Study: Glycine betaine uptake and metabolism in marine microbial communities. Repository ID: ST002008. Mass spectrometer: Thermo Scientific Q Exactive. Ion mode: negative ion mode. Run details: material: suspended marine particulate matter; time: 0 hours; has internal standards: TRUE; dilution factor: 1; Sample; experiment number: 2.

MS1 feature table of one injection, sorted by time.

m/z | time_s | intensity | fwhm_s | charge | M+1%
134.071 | 1260 | 2.0e5 | 14 | - | -
228.089 | 1260 | 1.6e5 | 9 | - | -
135.030 | 1260 | 1.5e5 | 16 | - | -
132.019 | 1260 | 1.3e5 | 9 | - | -
256.911 | 1262 | 2.2e5 | 50 | - | -
160.062 | 1262 | 1.8e5 | 10 | - | -
210.078 | 1262 | 1.7e5 | 23 | - | -
268.919 | 1262 | 1.0e5 | 9 | - | -
228.932 | 1262 | 7.8e4 | 5 | - | -
134.981 | 1263 | 1.3e5 | 12 | - | -
141.030 | 1263 | 9.8e4 | 10 | - | -
161.082 | 1264 | 1.3e5 | 18 | - | -
60.967 | 1265 | 4.5e5 | 6 | - | -
112.998 | 1265 | 1.4e5 | 7 | - | -
101.023 | 1266 | 1.7e5 | 21 | - | -
248.922 | 1266 | 1.5e5 | 16 | - | -
200.094 | 1266 | 1.1e5 | 15 | - | -
107.024 | 1269 | 7.3e5 | 9 | - | -
108.019 | 1269 | 5.0e5 | 16 | - | -
149.046 | 1269 | 4.9e5 | 5 | - | -
133.059 | 1269 | 2.1e5 | 19 | - | -
165.077 | 1269 | 2.1e5 | 28 | - | -
108.039 | 1269 | 1.6e5 | 19 | - | -
119.060 | 1269 | 1.5e5 | 9 | - | -
108.056 | 1269 | 1.2e5 | 7 | - | -
159.067 | 1270 | 4.8e5 | 27 | - | -
222.915 | 1270 | 1.6e5 | 23 | - | -
60.957 | 1271 | 2.6e5 | 6 | - | -
60.979 | 1272 | 3.0e5 | 9 | - | -
60.967 | 1273 | 7.1e5 | 9 | - | -
61.017 | 1273 | 4.6e5 | 19 | - | -
265.910 | 1273 | 1.2e5 | 4 | - | -
201.078 | 1274 | 3.1e5 | 22 | - | -
248.922 | 1275 | 2.5e5 | 14 | - | -
60.869 | 1276 | 7.3e5 | 8 | - | -
289.897 | 1276 | 1.6e5 | 12 | - | -
245.914 | 1276 | 1.3e5 | 9 | - | -
90.009 | 1276 | 4.1e5 | 8 | - | -
60.979 | 1276 | 3.1e5 | 7 | - | -
337.907 | 1277 | 1.9e5 | 25 | - | -
60.973 | 1277 | 1.5e5 | 20 | - | -
165.019 | 1277 | 1.0e5 | 6 | - | -
227.916 | 1279 | 1.8e5 | 20 | - | -
188.057 | 1279 | 1.5e5 | 27 | - | -
236.915 | 1279 | 1.3e5 | 10 | - | -
198.078 | 1280 | 3.0e5 | 5 | - | -
247.912 | 1280 | 1.7e5 | 22 | - | -
227.922 | 1281 | 2.3e5 | 29 | - | -
246.930 | 1282 | 3.0e5 | 41 | - | -
304.921 | 1282 | 1.6e5 | 44 | - | -
94.979 | 1283 | 5.3e5 | 11 | - | -
94.992 | 1283 | 4.0e5 | 58 | - | -
60.980 | 1283 | 2.3e5 | 10 | - | -
267.909 | 1283 | 9.4e4 | 7 | - | -
159.067 | 1284 | 6.4e5 | 11 | - | -
123.055 | 1284 | 5.4e5 | 16 | - | -
116.024 | 1284 | 4.0e5 | 5 | - | -
172.062 | 1284 | 3.6e5 | 15 | - | -
184.062 | 1284 | 2.5e5 | 14 | - | -
91.021 | 1284 | 2.3e5 | 13 | - | -
183.067 | 1284 | 1.4e5 | 8 | - | -
122.966 | 1286 | 1.8e5 | 11 | - | -
239.923 | 1286 | 1.3e5 | 8 | - | -
156.942 | 1287 | 2.9e5 | 6 | - | -
188.939 | 1287 | 1.3e5 | 9 | - | -
61.005 | 1288 | 2.4e5 | 28 | - | -
60.870 | 1289 | 6.6e5 | 5 | - | -
418.866 | 1289 | 1.9e5 | 9 | - | -
342.879 | 1289 | 1.8e5 | 8 | - | -
80.011 | 1290 | 3.1e5 | 13 | - | -
162.959 | 1290 | 2.6e5 | 6 | - | -
157.051 | 1291 | 7.4e5 | 11 | - | -
121.028 | 1291 | 2.9e5 | 16 | - | -
130.040 | 1292 | 6.6e5 | 6 | - | -
189.078 | 1292 | 4.3e5 | 6 | - | -
177.077 | 1292 | 4.0e5 | 6 | - | -
138.066 | 1292 | 3.7e5 | 6 | - | -
188.057 | 1292 | 3.0e5 | 5 | - | -
174.067 | 1292 | 2.3e5 | 6 | - | -
200.057 | 1292 | 2.2e5 | 4 | - | -
96.056 | 1292 | 2.5e5 | 7 | - | -
158.046 | 1292 | 1.9e5 | 5 | - | -
207.088 | 1292 | 1.8e5 | 4 | - | -
